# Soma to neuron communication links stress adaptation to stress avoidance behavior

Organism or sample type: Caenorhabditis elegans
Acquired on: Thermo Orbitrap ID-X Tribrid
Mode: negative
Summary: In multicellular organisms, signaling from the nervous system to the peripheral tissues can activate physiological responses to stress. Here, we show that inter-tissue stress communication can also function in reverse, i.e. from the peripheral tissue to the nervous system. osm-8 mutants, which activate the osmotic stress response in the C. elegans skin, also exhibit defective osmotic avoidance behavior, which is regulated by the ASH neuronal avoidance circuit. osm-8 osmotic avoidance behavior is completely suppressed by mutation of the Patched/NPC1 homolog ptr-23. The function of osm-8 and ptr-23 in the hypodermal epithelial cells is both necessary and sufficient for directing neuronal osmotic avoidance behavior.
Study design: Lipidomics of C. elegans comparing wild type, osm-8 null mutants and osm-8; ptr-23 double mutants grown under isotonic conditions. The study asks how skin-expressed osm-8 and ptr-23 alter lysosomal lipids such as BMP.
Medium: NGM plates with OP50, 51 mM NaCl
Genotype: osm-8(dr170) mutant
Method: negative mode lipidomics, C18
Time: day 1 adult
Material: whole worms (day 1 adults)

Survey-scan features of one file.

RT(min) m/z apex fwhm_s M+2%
18.80 856.6324 1.4e5 5 -
18.80 759.4780 1.0e5 9 -
18.80 535.3121 4.7e4 96 -
18.80 330.1638 4.5e4 190 -
18.83 1028.7672 2.1e5 8 -
18.83 1002.7515 1.1e5 8 -
18.83 1006.7827 5.8e4 14 -
18.83 399.9795 3.7e4 47 -
18.83 396.1508 3.6e4 72 -
18.85 465.4673 2.6e5 8 -
18.85 968.7669 1.3e5 6 -
18.85 946.7550 1.1e5 6 -
18.85 695.5825 8.9e4 8 -
18.88 665.5722 2.7e5 6 -
18.91 1030.7822 1.5e5 6 -
18.93 772.4858 1.9e5 11 -
18.96 355.2122 4.2e4 144 -
18.98 714.6166 2.6e5 6 -
19.01 828.6477 7.1e4 11 -
19.01 438.1977 3.7e4 61 -
19.03 773.6615 1.7e5 8 -
19.03 1016.7676 1.6e5 14 -
19.03 665.5723 1.5e5 6 -
19.03 747.6466 4.6e4 12 -
19.03 1004.7660 4.1e4 18 -
19.06 465.4673 1.0e5 9 -
19.06 852.6905 5.1e4 12 -
19.06 515.2495 4.3e4 76 -
19.06 300.1532 4.3e4 157 -
19.06 261.1705 3.7e4 46 -
19.06 340.2935 3.6e4 90 -
19.08 655.5877 2.5e5 6 -
19.08 699.6252 2.0e5 11 -
19.08 811.7027 1.6e5 6 -
19.08 309.2797 5.2e4 70 -
19.08 709.5981 4.8e4 6 -
19.08 392.1558 4.1e4 56 -
19.08 265.1479 3.7e4 35 -
19.11 1495.9641 9.8e4 12 45
19.11 783.6347 6.0e4 21 -
19.11 427.2333 4.2e4 144 -
19.11 538.3484 4.1e4 23 -
19.11 471.2960 3.7e4 15 -
19.11 507.2807 3.6e4 73 -
19.13 820.6640 2.5e5 9 -
19.13 968.7671 1.4e5 6 -
19.13 301.0928 4.1e4 120 -
19.13 270.2154 3.9e4 37 -
19.13 450.1976 3.7e4 44 -
19.13 253.1808 3.7e4 49 -
19.16 838.6219 1.7e5 6 -
19.16 800.6764 1.4e5 11 -
19.18 964.7726 1.9e5 6 -
19.18 746.6429 9.6e4 14 -
19.18 774.6651 8.4e4 14 -
19.21 854.6628 1.1e5 6 -
19.21 992.7671 5.7e4 6 -
19.24 760.4858 1.2e5 12 -
19.24 1020.7981 3.8e4 14 -
19.29 297.0469 1.5e5 6 -
19.29 1008.7982 1.5e5 6 -
19.29 954.7507 6.6e4 6 -
19.29 1042.7831 5.3e4 9 -
19.29 469.2289 4.5e4 91 -
19.31 982.7826 2.4e5 6 -
19.31 773.4934 1.7e5 12 -
19.31 990.7876 7.0e4 11 -
19.34 966.7878 2.7e5 6 -
19.36 728.6321 2.4e5 5 -
19.36 473.2008 4.6e4 198 -
19.36 441.3219 4.1e4 35 -
19.36 505.2286 4.0e4 93 -
19.39 723.6696 2.0e5 6 -
19.39 1006.7828 1.4e5 8 -
19.39 755.6970 8.6e4 5 -
19.39 343.2486 3.7e4 150 -
19.41 981.7708 7.2e4 18 -
19.41 868.6788 6.9e4 9 -
19.41 385.1500 3.6e4 90 -
19.44 366.2703 5.0e4 171 -
19.44 531.3172 4.2e4 135 -
19.44 515.3222 4.1e4 35 -
19.44 425.3268 4.0e4 160 -
19.44 413.2541 3.8e4 94 -
19.44 367.2486 3.7e4 70 -
19.46 740.6768 1.7e5 5 -
19.46 952.7721 1.3e5 9 -
19.46 978.7880 9.8e4 8 -
19.46 1497.9786 6.8e4 12 -
19.46 255.1600 5.7e4 153 -
19.46 1018.7823 5.4e4 14 -
19.46 405.2857 4.1e4 27 -
19.49 501.2336 3.8e4 66 -
19.51 980.7669 1.2e5 14 -
19.51 392.1558 3.6e4 15 -
19.54 842.6632 1.0e5 8 -
19.54 413.2905 4.3e4 118 -
19.57 980.8031 2.2e5 8 -
19.57 761.4935 9.9e4 11 -
19.57 289.0928 3.7e4 73 -
